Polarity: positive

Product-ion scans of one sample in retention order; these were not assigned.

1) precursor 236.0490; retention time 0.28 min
176.9838, 999; 125.0014, 819; 132.9972, 256; 152.9967, 256; 131.9761, 200; 191.0320, 184; 194.9940, 184; 102.9711, 174; 219.0492, 174; 136.8853, 164; 153.9592, 159; 177.9839, 159; 194.8979, 159; 136.9479, 154; 160.9605, 143; 179.1016, 138; 200.0000, 138; 211.9371, 138; 158.9740, 133; 159.9483, 133; 180.9822, 133; 203.0031, 133; 179.0332, 128; 132.9875, 123; 162.9652, 123; 118.0691, 118; 166.9880, 118; 197.0064, 118

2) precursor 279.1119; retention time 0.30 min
176.9841, 999; 149.0224, 795; 178.9998, 363; 219.0568, 363; 203.0021, 316; 196.0036, 264; 194.9937, 254; 153.9555, 215; 158.9774, 193; 238.0509, 193; 148.9914, 163; 173.0488, 152; 136.9588, 141; 200.0024, 136; 165.9909, 129; 135.9471, 100; 153.9634, 98; 177.0059, 98; 159.9812, 91; 162.9702, 91; 236.0370, 91; 201.0476, 88; 90.9549, 86; 107.9510, 84; 197.0022, 82; 238.0262, 82; 154.9561, 80; 205.0142, 77

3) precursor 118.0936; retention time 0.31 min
105.5392, 999; 111.3106, 393; 94.3978, 212; 70.2486, 182; 90.0046, 182

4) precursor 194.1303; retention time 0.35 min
135.0427, 999; 138.0659, 507; 107.0493, 343; 106.0746, 246; 106.9926, 231; 125.0011, 231; 90.9014, 201; 148.0490, 186; 134.9453, 179; 134.9560, 179; 176.0653, 171; 109.0274, 164; 152.0656, 164; 154.9504, 142; 174.0601, 127; 137.0178, 89; 177.8594, 89; 115.1268, 82; 135.0698, 82; 138.0807, 82; 107.8795, 75; 97.0759, 67; 107.1161, 52

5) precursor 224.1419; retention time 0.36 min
165.0546, 999; 121.0647, 762; 93.0680, 448; 91.0521, 415; 91.0582, 299; 166.0564, 228; 176.9876, 169; 93.0802, 145; 95.0504, 98; 167.0355, 86; 168.9462, 86; 120.0585, 83; 92.0669, 77; 103.0550, 74; 94.0754, 68; 152.9977, 68; 222.1140, 68; 135.0556, 65; 152.9617, 65; 105.0585, 56; 106.8469, 47; 165.9176, 42; 200.9689, 42

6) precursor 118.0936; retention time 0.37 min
116.0188, 999; 82.2095, 261; 93.2014, 261; 106.5686, 261

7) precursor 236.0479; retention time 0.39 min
176.9854, 999; 125.0026, 719; 193.0328, 300; 194.9972, 202; 79.0454, 191; 193.0622, 186; 174.9702, 176; 136.9838, 171; 138.9671, 171; 151.1213, 171; 172.9572, 160; 179.1069, 160; 167.1423, 155; 97.0096, 150; 130.9984, 150; 153.9839, 150; 116.9440, 145; 147.0226, 145; 230.9285, 145; 113.9620, 140; 158.9740, 140; 176.1344, 140; 190.9220, 135; 205.0169, 135; 106.9942, 129; 177.9962, 129; 194.0312, 129; 102.8764, 124

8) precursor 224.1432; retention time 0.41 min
165.0538, 999; 93.0702, 517; 121.0645, 371; 91.0524, 354; 92.0581, 114; 118.0416, 103; 195.1223, 68; 91.0635, 60; 93.0433, 59; 102.0536, 57; 222.1071, 57; 166.0576, 53; 165.0117, 52; 222.1208, 50; 122.0696, 46; 203.9377, 44; 79.0577, 43; 125.0046, 41; 190.0494, 41; 117.0169, 37; 200.9754, 37; 116.9655, 34; 188.9515, 34; 149.9850, 32; 207.0229, 32

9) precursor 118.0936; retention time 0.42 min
105.0413, 999; 111.9413, 523; 106.9419, 404; 87.9930, 143

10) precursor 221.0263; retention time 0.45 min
153.9576, 999; 136.9519, 677; 179.0004, 393; 132.9557, 283; 133.9744, 252; 163.0375, 252; 119.0626, 236; 141.0011, 236; 148.9874, 236; 173.9774, 236; 107.0464, 228; 134.9613, 220; 135.9448, 220; 161.0926, 220; 163.9653, 220; 219.2146, 220; 157.9758, 212; 93.0699, 205; 118.9423, 197; 118.9791, 197; 193.0941, 197; 199.0270, 197; 118.0425, 189; 84.9609, 181; 129.9807, 173; 162.9652, 173; 167.9746, 165; 176.9867, 165

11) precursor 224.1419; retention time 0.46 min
93.0687, 999; 165.0570, 982; 91.0543, 873; 121.0646, 873; 119.0485, 378; 103.0565, 256; 163.0473, 248; 224.1455, 243; 166.0547, 231; 165.0749, 201; 149.0210, 147; 188.9263, 130; 114.9627, 122; 202.9661, 113; 132.9681, 101; 150.0975, 97; 123.9678, 92; 167.9905, 84; 79.0590, 76; 90.9072, 71; 81.0367, 67; 137.9188, 67; 166.1997, 55; 84.9666, 38; 136.0341, 38; 152.9996, 38; 153.1170, 38; 167.0236, 38

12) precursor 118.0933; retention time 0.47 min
115.0464, 999; 106.9419, 774; 87.9973, 193

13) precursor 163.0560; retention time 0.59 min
135.0505, 999; 126.0938, 351; 118.0390, 292; 121.0772, 252; 117.0417, 242; 159.0910, 198; 136.0644, 178; 146.0479, 158; 147.0672, 158; 145.0285, 153; 153.0053, 153; 144.1247, 148; 148.0974, 148; 103.0628, 143; 136.0537, 143; 150.0656, 143; 122.0899, 139; 136.9533, 134; 120.0199, 129; 89.0400, 119; 144.0733, 119; 147.0319, 119; 147.1117, 119; 151.0856, 119; 159.9696, 119; 118.9674, 114; 153.1057, 109; 84.9609, 104

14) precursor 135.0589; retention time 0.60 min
116.0703, 999; 117.0738, 256; 105.0387, 236; 115.0858, 48; 88.0734, 42; 121.0519, 42; 108.0816, 40; 114.0437, 40; 110.0688, 38; 97.0759, 37; 116.0914, 36

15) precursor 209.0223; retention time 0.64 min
122.9225, 999; 124.9250, 716; 126.9288, 139; 105.0209, 133; 123.9678, 133; 127.0496, 133; 192.1020, 133; 148.0770, 128; 147.0208, 100; 192.0914, 100; 185.0308, 94; 125.0354, 89; 191.0193, 89; 139.9940, 39; 79.8970, 33; 103.9474, 33

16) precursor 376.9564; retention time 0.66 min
209.0093, 999; 122.9247, 407; 206.8845, 231; 208.9728, 132; 208.8838, 103; 231.9914, 78; 122.9340, 75; 124.9230, 75; 290.8493, 54; 211.0100, 50; 236.0806, 40; 223.1098, 33; 375.1161, 33; 339.1000, 31

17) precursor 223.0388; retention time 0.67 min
88.0217, 999; 134.0271, 857; 206.1043, 133; 165.0577, 68; 89.0249, 63; 135.0335, 60; 93.0682, 54; 136.0223, 45; 90.0157, 34; 90.0273, 33; 121.0655, 32

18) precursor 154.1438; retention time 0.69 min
95.0601, 999; 110.0715, 642; 137.0941, 340; 122.0736, 99; 96.0590, 81; 98.9834, 81; 93.0432, 68; 136.0849, 52; 107.0559, 37; 138.0645, 32; 111.0910, 30

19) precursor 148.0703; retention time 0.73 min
84.0447, 999; 130.0494, 124; 102.0548, 112; 85.0481, 45; 85.0279, 34

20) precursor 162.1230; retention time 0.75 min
103.0389, 999; 102.0915, 470; 85.0287, 292; 103.0949, 76; 104.0434, 50; 160.0980, 39; 86.0310, 34

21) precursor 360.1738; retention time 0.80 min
145.0493, 999; 163.0601, 610; 85.0282, 564; 127.0387, 364; 97.0281, 188; 109.0282, 91; 146.0521, 76; 91.0382, 66; 325.1141, 49; 198.0965, 37; 180.0858, 34

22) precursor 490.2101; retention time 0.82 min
148.0604, 999; 184.0730, 610; 147.0775, 323; 130.0490, 218; 84.0443, 214; 360.0627, 178; 102.0548, 171; 264.0386, 169; 378.0724, 127; 184.1005, 67; 146.0806, 49; 147.0209, 42; 149.0589, 36; 185.0768, 36; 124.9985, 35; 265.0461, 33; 147.1123, 32; 218.0808, 32; 200.0842, 31; 379.0827, 31

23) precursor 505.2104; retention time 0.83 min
162.0766, 999; 144.0656, 189; 116.0710, 142; 98.0596, 113; 163.0799, 88; 163.0587, 42; 145.0503, 32

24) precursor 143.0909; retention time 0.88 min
97.0761, 999; 98.0798, 102; 101.0708, 52

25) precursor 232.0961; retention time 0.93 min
186.0761, 999; 172.0605, 557; 186.1025, 168; 187.0770, 114; 127.0333, 109; 140.0688, 95; 168.0666, 93; 142.0880, 84; 126.0535, 52; 188.0808, 39; 197.0550, 33; 158.0806, 32

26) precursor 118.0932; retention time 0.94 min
91.0518, 999; 80.9775, 729; 105.0381, 675; 102.8811, 270; 79.0060, 162

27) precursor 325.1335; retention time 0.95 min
112.0501, 999; 306.1167, 660; 288.1049, 282; 97.0290, 107; 162.0751, 98; 219.0805, 85; 95.0228, 82; 130.0480, 75; 280.2047, 71; 252.0864, 65; 146.0819, 61; 183.0827, 60; 241.0918, 60; 134.0577, 59; 85.0276, 56; 95.0564, 46; 220.0722, 46; 113.0536, 44; 163.0805, 44; 204.9665, 43; 98.0618, 42; 109.0274, 42; 257.0497, 42; 142.0847, 41; 256.0052, 41; 127.0375, 39; 161.0984, 39; 218.0829, 39

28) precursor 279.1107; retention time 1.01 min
260.1122, 999; 242.1033, 441; 232.1180, 225; 128.0689, 213; 214.1080, 201; 261.1171, 147; 149.0245, 126; 219.0543, 84; 243.1044, 69; 176.9848, 65; 100.0772, 63; 112.0768, 63; 147.0646, 60; 116.0745, 58; 153.9555, 56; 135.9443, 54; 262.1217, 53; 149.0066, 34; 154.0822, 34; 146.0461, 32; 111.0439, 32; 111.0620, 31; 84.0813, 30; 194.9973, 30

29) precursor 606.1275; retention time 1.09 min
152.0560, 999; 444.0294, 709; 204.0878, 157; 444.0593, 77; 153.0629, 71; 138.0555, 52; 445.0447, 36; 444.0818, 35; 135.0254, 34

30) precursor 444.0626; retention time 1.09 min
118.0854, 999; 97.0284, 446; 325.0437, 342; 213.0170, 193; 119.0904, 82; 152.0562, 72; 227.0656, 71; 98.0302, 69; 179.0463, 64; 183.0973, 51; 385.1039, 51; 279.0401, 44; 95.0609, 43; 215.0215, 42; 116.0700, 40; 327.1136, 40; 274.9611, 39; 339.9932, 39; 185.9732, 38; 233.9861, 38; 111.0539, 37; 112.0499, 37; 121.0906, 37; 138.0213, 37; 153.0621, 37; 186.0776, 37; 212.0330, 37; 262.0859, 37

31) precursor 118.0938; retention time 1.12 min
108.0275, 999

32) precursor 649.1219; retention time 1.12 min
325.0412, 999; 97.0293, 725; 326.0470, 233; 213.0165, 148; 227.0694, 75; 327.0516, 65; 113.0329, 53; 308.9798, 41; 162.0753, 34; 318.9041, 33; 416.9831, 33; 115.0382, 32; 113.0552, 31; 195.0240, 31; 325.0846, 31

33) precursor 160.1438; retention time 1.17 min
101.0599, 999; 158.1003, 292; 84.0445, 164; 116.0705, 118; 158.0894, 110; 132.9920, 97; 83.0493, 95; 131.9726, 49; 102.0985, 48; 103.0582, 46; 84.0799, 44; 96.0440, 44; 88.9678, 43; 148.9650, 38; 112.0758, 36; 114.0519, 36; 88.9562, 35; 117.9610, 35; 102.0614, 31; 140.0865, 31

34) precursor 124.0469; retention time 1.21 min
80.0489, 999; 78.0336, 823; 84.0791, 528; 96.0440, 400; 97.0624, 272; 97.0458, 224; 79.0373, 200; 81.0450, 168; 90.9511, 160

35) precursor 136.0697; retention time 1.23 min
119.0351, 999; 92.0473, 164; 90.9482, 160; 102.0876, 137; 94.0665, 121; 120.0401, 105; 92.0243, 101; 109.0530, 82; 91.0518, 66; 104.1270, 47; 93.9062, 39; 95.0803, 31

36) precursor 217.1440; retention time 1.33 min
176.9837, 999; 148.9893, 579; 177.9837, 518; 100.9695, 432; 162.9661, 366; 95.0601, 353; 130.9803, 347; 112.0823, 335; 175.1102, 262; 135.9645, 225; 114.0879, 213; 164.9862, 207; 84.0799, 201; 90.9452, 195; 103.9459, 189; 108.9651, 183; 113.9865, 183; 130.0488, 183; 146.9614, 183; 153.9479, 177; 167.0474, 177; 199.0616, 177; 86.9507, 165; 112.0726, 165; 116.9623, 165; 146.9707, 165; 158.0817, 165; 132.9840, 158

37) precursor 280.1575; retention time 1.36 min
262.1286, 999; 216.1229, 924; 244.1183, 555; 234.1352, 179; 149.0216, 179; 118.0865, 166; 263.1294, 155; 198.1112, 133; 245.1207, 132; 130.0854, 117; 161.0686, 97; 219.0553, 91; 87.0311, 80; 262.1527, 80; 176.9897, 75; 127.0414, 70; 262.1677, 61; 121.0298, 57; 176.9800, 56; 217.1300, 54; 154.0864, 47; 112.0387, 45; 263.1484, 44; 136.9532, 42; 102.0967, 39; 216.1553, 37; 114.0918, 36; 150.0900, 35

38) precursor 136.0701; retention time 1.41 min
106.9910, 999; 91.0489, 892; 107.0496, 856; 90.9496, 785; 107.9511, 749; 126.9720, 749; 97.9694, 713; 115.9447, 464; 82.0472, 250; 80.9816, 214

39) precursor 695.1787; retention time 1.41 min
348.0696, 999; 136.0613, 425; 349.0717, 165

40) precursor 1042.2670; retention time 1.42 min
348.0704, 999; 695.1328, 184; 349.0710, 114; 696.1284, 76; 136.0611, 51

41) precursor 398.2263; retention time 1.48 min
236.1510, 999; 237.1563, 237; 352.1909, 219; 236.1994, 196; 126.0904, 164; 168.0560, 155; 219.0833, 155; 229.9363, 155; 361.0883, 150; 134.9952, 146; 271.0961, 146; 326.0928, 146; 198.0952, 141; 233.1018, 141; 355.1525, 141; 84.0449, 137; 166.0714, 137; 236.0889, 137; 383.2136, 137; 118.0908, 132; 197.0624, 132; 90.0336, 128; 241.9939, 128; 377.2258, 128; 153.0394, 123; 165.1003, 123; 217.9767, 123; 268.0649, 123

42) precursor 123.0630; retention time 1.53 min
80.0496, 999; 96.0449, 204; 78.0336, 132; 81.0522, 103; 106.0470, 45; 106.0275, 32; 96.0552, 30

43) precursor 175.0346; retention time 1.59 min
139.0004, 999; 111.0094, 642; 129.0179, 609; 112.0111, 410; 140.0044, 384; 87.0078, 205; 139.0231, 205; 113.0113, 199; 84.0435, 192; 115.0005, 192; 158.0855, 185; 87.0207, 172; 111.0265, 159; 106.9926, 152; 137.1111, 146; 130.0365, 139; 111.9932, 132; 112.0937, 126; 131.0229, 126; 156.9865, 119; 88.9678, 99; 111.9624, 99; 110.9008, 60

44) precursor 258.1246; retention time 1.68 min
84.0445, 999; 130.0502, 871; 241.0832, 246; 147.0741, 215; 223.0701, 176; 84.0549, 153; 153.9558, 136; 176.9907, 136; 129.0610, 127; 130.0707, 124; 213.0833, 121; 242.0912, 118; 85.0426, 102; 176.9861, 87; 212.1010, 87; 131.9736, 85; 176.9934, 85; 197.1120, 80; 195.0797, 77; 234.1407, 68; 99.0542, 59; 215.0799, 56; 85.0273, 54; 98.9811, 53; 136.9623, 53; 174.9864, 53; 94.0665, 49; 159.9639, 49

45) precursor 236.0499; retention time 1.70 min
152.9987, 999; 193.0269, 890; 125.0018, 790; 134.9857, 781; 165.1210, 554; 175.0168, 545; 97.0021, 536; 153.9616, 490; 176.9766, 354; 144.9788, 318; 200.1387, 309; 133.0652, 300; 162.0559, 291; 134.9738, 281; 177.9881, 281; 220.0383, 281; 217.1074, 272; 147.0338, 263; 175.0269, 263; 147.1099, 254; 194.9984, 254; 206.0045, 245; 118.9591, 236; 190.0664, 236; 106.9895, 227; 158.9702, 218; 193.0538, 218; 136.9516, 209

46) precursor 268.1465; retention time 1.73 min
121.0762, 999; 94.0649, 942; 232.1094, 424; 137.0468, 406; 123.0671, 343; 122.0594, 334; 84.0440, 281; 130.0512, 264; 233.0923, 241; 250.1195, 148; 250.1268, 147; 187.0880, 129; 95.0681, 106; 234.0979, 105; 122.0769, 102; 251.1208, 101; 139.0849, 97; 233.1082, 94; 119.0341, 92; 104.0490, 81; 175.0870, 73; 205.0957, 70; 187.0992, 67; 232.1318, 67; 186.1042, 64; 247.9856, 60; 140.0333, 54; 119.0657, 53

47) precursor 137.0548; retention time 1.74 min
119.0348, 999; 110.0339, 801; 137.0585, 453; 92.0244, 221; 94.0424, 210; 135.0628, 182; 110.0609, 166; 80.0503, 127; 91.0518, 121; 122.0663, 72

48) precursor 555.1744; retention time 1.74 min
444.0932, 999; 222.0271, 746; 333.0592, 736; 250.1197, 577; 287.0557, 472; 426.0878, 461; 287.0665, 401; 426.0605, 395; 130.0525, 346; 426.0812, 307; 315.0514, 285; 225.9980, 236; 256.0130, 236; 445.0939, 236; 445.1097, 220; 250.1438, 214; 230.1361, 209; 297.0702, 198; 436.9157, 198; 359.1043, 192; 412.0775, 192; 428.0320, 192; 245.9799, 187; 258.9899, 187; 253.9472, 181; 193.9908, 176; 289.9930, 165; 309.8416, 165

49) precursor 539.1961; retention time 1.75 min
412.0952, 999; 412.0898, 954; 410.9795, 377; 299.9555, 350; 227.0598, 337; 281.9468, 270; 219.9920, 267; 225.0693, 200; 268.1341, 198; 269.1332, 198; 273.0666, 179; 410.9985, 136; 253.9555, 128; 208.9538, 123; 225.0876, 102; 251.1180, 99; 235.9572, 96; 410.1624, 96; 411.9905, 96; 273.7036, 93; 413.0948, 93; 158.0374, 91; 281.0896, 91; 84.0463, 88; 250.1171, 88; 297.0821, 88; 479.1177, 88; 271.0786, 85

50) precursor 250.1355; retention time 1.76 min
121.0765, 999; 232.1067, 435; 233.0909, 346; 187.0861, 250; 84.0429, 229; 104.0505, 214; 91.0542, 160; 122.0807, 143; 130.0495, 133; 186.1041, 125; 89.0378, 122; 162.0336, 119; 187.1009, 105; 135.0574, 90; 94.0635, 69; 248.0973, 67; 233.1167, 63; 233.1129, 60; 234.0962, 59; 118.0723, 57; 159.0912, 55; 118.0690, 50; 232.1325, 48; 233.1335, 47; 123.0520, 43; 130.0383, 40; 78.0437, 36; 106.0637, 34

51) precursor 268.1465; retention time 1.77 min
121.0758, 999; 94.0653, 680; 232.1079, 475; 122.0597, 243; 123.0678, 241; 84.0443, 212; 130.0495, 204; 250.1205, 127; 233.1071, 122; 233.0912, 117; 106.0656, 117; 122.0803, 98; 187.0862, 87; 95.0684, 80; 104.0494, 77; 93.0569, 73; 91.0542, 67; 175.0862, 48; 139.0879, 40; 77.0384, 35; 234.0968, 35; 109.0762, 32
